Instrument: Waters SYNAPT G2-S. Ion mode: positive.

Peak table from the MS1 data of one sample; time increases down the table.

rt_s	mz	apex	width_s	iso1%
59	383.037	8.8e2	25	-
59	331.129	7.6e2	20	-
59	114.037	6.4e2	28	-
63	314.085	3.2e3	32	-
63	248.149	3.0e3	20	-
63	277.085	2.7e3	15	-
63	160.043	2.7e3	23	-
63	196.082	2.6e3	16	-
63	110.061	2.5e3	29	-
63	181.096	2.4e3	20	-
63	137.060	2.3e3	23	-
63	158.093	2.1e3	24	-
63	157.013	2.0e3	16	-
63	227.103	1.7e3	28	-
63	211.107	1.4e3	20	-
63	197.006	1.4e3	23	-
63	311.073	1.4e3	12	-
63	168.029	1.3e3	16	-
63	245.096	1.1e3	16	-
63	255.078	1.0e3	16	-
63	389.045	9.6e2	20	-
63	236.017	9.2e2	16	-
66	230.102	3.4e3	25	-
66	269.111	2.8e3	28	-
66	184.097	2.1e3	15	-
66	238.093	1.9e3	23	-
66	366.040	1.7e3	23	-
66	306.155	1.2e3	23	-
66	299.066	9.1e2	25	-
66	230.138	6.6e2	28	-
71	268.970	3.2e3	12	-
71	112.051	2.8e3	16	-
71	310.101	2.0e3	13	-
71	143.034	2.0e3	31	-
71	227.138	1.9e3	20	-
71	198.073	1.8e3	23	-
71	253.116	1.8e3	25	-
71	303.069	1.8e3	32	-
71	222.037	1.5e3	20	-
71	182.045	1.3e3	16	-
71	270.109	1.3e3	16	-
71	224.103	1.0e3	16	-
71	230.046	8.8e2	25	-
71	311.124	8.6e2	23	-
74	273.059	1.3e3	36	-
74	366.176	1.3e3	25	-
74	269.161	1.2e3	25	-
74	271.040	9.6e2	20	-
74	265.026	8.5e2	16	-
74	191.032	7.5e2	33	-
74	201.037	6.9e2	16	-
74	310.129	5.9e2	23	-
74	213.074	5.7e2	23	-
79	260.058	2.3e3	16	-
79	357.104	1.8e3	32	-
79	136.932	1.8e3	48	-
79	365.173	1.7e3	16	-
79	229.032	1.7e3	28	-
79	169.134	1.3e3	16	-
79	242.102	1.2e3	21	-
79	196.098	1.1e3	20	-
79	214.119	9.8e2	20	-
79	406.170	3.7e2	16	-
82	149.024	3.5e3	16	-
82	110.060	2.2e3	20	-
82	185.043	1.9e3	16	-
82	172.038	1.7e3	20	-
82	185.092	1.5e3	20	-
82	192.068	8.1e2	16	-
82	128.053	7.4e2	21	-
82	234.043	6.2e2	20	-
82	140.046	5.1e2	28	-
87	189.044	1.9e3	20	-
87	235.049	1.7e3	15	-
87	104.071	1.5e3	12	-
87	143.082	1.5e3	12	-
87	350.084	9.5e2	23	-
87	332.098	6.9e2	20	-
87	303.101	5.8e2	44	-
87	182.997	4.2e2	28	-
91	140.082	3.1e3	16	-
91	365.045	3.0e3	16	-
91	167.032	2.9e3	16	-
91	112.076	2.4e3	12	-
91	209.041	2.3e3	20	-
91	148.040	2.0e3	25	-
91	199.060	1.7e3	16	-
91	187.108	1.6e3	23	-
91	359.038	1.3e3	12	-
91	243.073	1.2e3	16	-
91	381.018	6.7e2	23	-
94	279.094	2.8e3	15	-
94	147.048	2.6e3	23	-
94	212.103	2.0e3	15	-
94	113.964	1.1e3	25	-
94	413.266	6.4e2	40	-
94	321.083	5.4e2	20	-
94	165.017	5.2e2	28	-
94	115.040	4.8e2	25	-
99	152.033	2.5e3	25	-
99	169.061	2.0e3	16	-
99	215.103	2.0e3	12	-
99	244.061	1.7e3	28	-
99	135.031	9.6e2	16	-
102	334.113	2.9e3	52	-
102	195.077	2.2e3	16	-
102	533.238	1.3e3	16	-
107	209.092	2.8e3	21	-
107	230.081	2.8e3	24	-
107	140.071	2.3e3	17	-
107	183.065	2.3e3	34	-
107	205.048	2.2e3	17	-
107	270.095	2.2e3	20	-
107	138.092	2.2e3	24	-
107	149.023	2.1e3	12	-
107	124.076	1.6e3	17	-
107	317.085	1.4e3	17	-
107	126.056	1.3e3	28	-
111	237.087	3.4e3	20	-
111	201.075	3.2e3	17	-
111	325.053	2.7e3	17	-
111	197.042	2.5e3	17	-
111	129.055	2.4e3	20	-
115	274.092	3.3e3	25	-
115	283.075	1.7e3	25	-
119	194.081	3.1e3	29	-
119	362.155	2.9e3	12	-
119	299.108	2.6e3	29	-
119	234.078	2.6e3	24	-
119	145.064	2.4e3	29	-
119	139.039	2.2e3	25	-
119	375.121	1.7e3	29	-
119	186.021	1.2e3	37	-
123	326.087	3.4e3	29	-
123	238.107	3.3e3	21	-
123	308.120	3.3e3	24	-
123	128.071	3.1e3	38	-
123	155.070	3.1e3	21	-
123	340.102	3.0e3	34	-
123	117.071	2.7e3	50	-
123	154.086	2.5e3	33	-
123	227.139	1.8e3	37	-
123	372.145	1.7e3	21	-
123	312.153	1.4e3	38	-
128	261.124	3.1e3	41	-
128	273.095	3.0e3	46	-
128	209.116	2.9e3	41	-
128	119.050	2.8e3	33	-
128	236.092	2.2e3	34	-
128	173.096	1.6e3	54	-
128	355.096	1.6e3	29	-
128	273.131	1.5e3	53	-
131	167.107	3.4e3	29	-
131	301.084	3.2e3	29	-
131	443.151	3.1e3	24	-
131	191.107	3.1e3	21	-
131	205.123	2.5e3	29	-
131	121.065	2.3e3	69	-
131	199.095	2.1e3	41	-
131	175.112	1.8e3	95	-
136	161.097	3.3e3	29	-
136	361.147	3.0e3	37	-
136	280.117	2.9e3	25	-
136	193.048	2.8e3	34	-
136	187.111	2.2e3	37	-
136	313.125	1.7e3	54	-
136	382.118	1.4e3	42	-
140	168.081	3.4e3	25	-
140	331.131	1.7e3	21	-
148	303.142	3.1e3	41	-
148	323.108	3.0e3	41	-
148	137.096	2.9e3	37	-
148	179.107	2.9e3	29	-
148	443.188	2.8e3	45	-
148	351.141	2.0e3	41	-
148	233.154	2.0e3	34	-
148	343.090	2.0e3	34	-
148	353.156	1.6e3	58	-
148	283.152	1.5e3	57	-
148	271.097	1.5e3	33	-
152	189.055	3.5e3	29	-
152	189.128	2.6e3	34	-
152	191.143	1.9e3	12	-
152	300.087	1.4e3	53	-
152	161.133	1.4e3	57	-
152	453.172	1.1e3	69	-
152	171.117	1.0e3	57	-
152	123.117	9.6e2	61	-
157	153.055	3.4e3	13	-
157	247.093	2.7e3	17	-
157	131.086	2.6e3	95	-
157	193.086	1.8e3	13	-
157	415.155	1.2e3	34	-
157	368.170	8.6e2	29	-
160	471.182	2.7e3	25	-
160	264.122	1.5e3	57	-
160	299.145	1.4e3	29	-
160	291.121	1.1e3	41	-
160	237.149	1.1e3	57	-
160	109.102	1.1e3	57	-
160	309.168	1.0e3	25	-
165	211.094	2.9e3	46	-
165	479.118	2.2e3	25	-
165	201.164	1.4e3	37	-
168	133.065	3.0e3	82	-
168	217.123	1.8e3	58	-
168	163.112	1.7e3	46	-
168	175.075	9.6e2	79	-
173	253.104	2.9e3	49	-
173	297.130	2.3e3	37	-
173	237.111	1.4e3	49	-
177	384.134	3.3e3	24	-
177	135.081	3.1e3	73	-
177	315.126	1.9e3	25	-
177	235.095	1.7e3	66	-
177	325.162	1.4e3	69	-
177	328.117	1.2e3	33	-
177	209.154	5.8e2	25	-
180	181.086	3.3e3	16	-
180	111.081	2.9e3	20	-
180	170.061	2.9e3	25	-
180	128.063	2.8e3	29	-
180	425.141	2.6e3	16	-
180	182.059	2.6e3	17	-
180	141.070	1.7e3	24	-
185	367.137	3.5e3	32	19
185	453.208	3.0e3	49	24
185	702.180	2.9e3	17	-
185	253.142	2.7e3	44	-
185	467.152	2.4e3	32	-
185	298.165	2.1e3	40	-
185	339.177	1.8e3	37	-
185	347.223	1.6e3	32	-
185	405.115	1.6e3	41	-
185	307.152	1.6e3	20	-
185	455.223	1.2e3	32	-
189	229.120	2.6e3	40	-
189	311.182	1.9e3	24	-
194	265.143	3.5e3	17	-
194	544.159	2.9e3	33	-
194	481.217	2.2e3	32	-
194	177.091	2.2e3	20	-
194	323.147	1.8e3	61	-
194	136.048	1.1e3	29	-
194	429.115	9.9e2	54	-
194	199.148	9.0e2	24	-
194	203.144	8.7e2	41	-
194	181.072	7.7e2	159	-
197	219.138	3.3e3	17	-
197	249.149	3.1e3	17	-
197	231.137	2.7e3	20	-
197	147.117	2.2e3	86	-
197	173.133	2.1e3	17	-
197	157.102	1.6e3	78	-
197	143.086	1.0e3	57	-
197	267.158	1.0e3	32	-
197	283.115	8.1e2	37	-
197	141.019	6.2e2	57	-
202	371.128	2.2e3	15	-
202	146.061	1.8e3	17	-
202	122.028	1.7e3	20	-
202	514.169	1.6e3	29	-
202	221.153	1.0e3	89	-
202	489.167	8.2e2	20	-
202	144.081	6.9e2	37	-
206	232.101	1.9e3	29	-
206	259.096	1.8e3	29	-
206	301.118	1.7e3	25	-
206	337.162	1.7e3	66	-
206	229.141	1.5e3	29	-
206	297.167	1.2e3	44	-
206	136.932	7.5e2	159	-
209	445.167	2.9e3	49	-
209	175.148	2.6e3	24	-
209	447.196	2.4e3	32	-
209	225.044	2.3e3	20	-
209	135.045	2.0e3	40	-
209	126.092	6.9e2	17	-
209	315.122	4.3e2	37	-
214	239.126	3.0e3	32	-
214	285.131	2.8e3	24	-
214	309.167	2.1e3	32	-
214	523.135	2.1e3	33	-
214	450.174	1.5e3	33	-
217	144.992	8.1e2	65	-
222	151.076	2.8e3	28	-
222	305.135	1.9e3	28	-
222	354.190	1.8e3	13	-
222	261.111	1.4e3	49	-
222	268.910	1.1e3	57	-
222	455.188	8.8e2	122	-
222	217.105	5.0e2	40	-
222	209.940	4.7e2	21	-
226	189.091	3.1e3	45	-
226	304.157	2.7e3	20	-
226	153.056	2.6e3	17	-
226	221.117	2.3e3	17	-
226	173.079	2.0e3	20	-
226	223.132	1.1e3	44	-
230	113.964	2.9e3	114	-
230	507.241	1.6e3	28	-
230	141.959	1.3e3	188	-
230	195.101	1.0e3	77	-
234	497.126	3.0e3	20	-
234	137.060	3.0e3	32	-
234	401.142	1.7e3	37	-
234	421.112	1.6e3	17	-
234	211.131	1.5e3	28	-
234	299.102	1.5e3	32	-
234	277.142	1.3e3	69	-
234	252.129	5.1e2	28	-
238	423.127	2.1e3	45	-
238	397.145	1.9e3	37	-
238	414.269	7.5e2	94	-
238	279.157	5.7e2	94	-
238	316.156	5.0e2	24	-
238	208.944	5.0e2	53	-
242	303.170	3.4e3	25	-
242	147.045	1.1e3	24	-
242	109.066	5.5e2	17	-
242	114.972	5.4e2	52	-
246	255.114	2.6e3	25	-
246	289.105	2.1e3	21	-
246	217.122	6.2e2	20	-
246	156.043	4.3e2	28	-
251	399.162	2.5e3	37	-
251	140.069	1.7e3	89	-
251	523.253	1.3e3	25	-
251	235.095	1.1e3	42	-
254	547.159	3.4e3	15	-
254	263.067	2.9e3	20	-
254	135.081	2.3e3	32	-
254	151.923	7.8e2	65	-
254	245.117	7.4e2	40	-
254	203.143	6.5e2	62	-
254	130.967	6.2e2	82	-
254	179.106	4.5e2	42	-
259	194.081	9.2e2	20	-
262	410.150	7.4e2	45	-
262	489.167	3.7e2	40	-
266	409.182	3.4e3	20	-
266	209.116	2.1e3	20	-
266	171.081	1.2e3	42	-
266	201.128	1.1e3	37	-
266	173.096	7.5e2	42	-
266	132.081	6.6e2	33	-
271	159.117	2.0e3	40	-
271	223.132	1.6e3	40	-
271	353.158	1.1e3	28	-
271	117.935	8.3e2	167	-
274	233.153	2.2e3	12	-
274	147.117	1.7e3	25	-
274	640.190	1.5e3	28	-
274	165.128	1.1e3	21	-
274	215.107	7.1e2	33	-
279	235.133	2.7e3	21	-
279	125.987	1.2e3	225	-
279	387.162	1.1e3	28	-
279	453.164	6.2e2	17	-
283	172.977	2.8e3	28	-
283	370.223	2.7e3	28	-
283	231.137	2.6e3	17	-
283	272.073	2.5e3	32	-
283	403.090	2.3e3	21	-
283	205.123	1.9e3	17	-
283	219.138	1.8e3	40	-
283	163.112	1.6e3	44	-
283	431.188	1.5e3	25	-
283	284.070	1.2e3	13	-
283	159.081	8.7e2	28	-
283	351.143	5.3e2	33	-
283	221.154	5.3e2	17	-
287	457.204	2.4e3	37	-
287	229.140	9.3e2	44	-
287	245.895	6.0e2	70	-
291	165.090	2.5e3	24	-
291	486.232	1.5e3	37	-
291	142.967	7.2e2	159	-
294	273.123	3.5e3	12	-
294	687.181	3.4e3	17	-
294	113.030	3.2e3	12	-
294	136.076	3.1e3	12	-
294	107.050	3.0e3	15	-
294	186.059	3.0e3	12	-
294	325.695	2.9e3	20	-
294	217.134	2.9e3	12	-
294	151.087	2.8e3	17	-
294	208.043	2.5e3	12	-
294	233.129	2.4e3	12	-
294	163.021	2.3e3	17	-
294	325.717	2.1e3	20	-
294	325.839	2.0e3	17	-
294	378.032	2.0e3	17	-
294	131.050	1.9e3	15	-
294	139.087	1.9e3	17	-
294	190.018	1.8e3	17	-
294	325.468	1.6e3	25	-
294	325.627	1.4e3	17	-
294	381.039	7.6e2	17	-
294	130.066	6.4e2	28	-
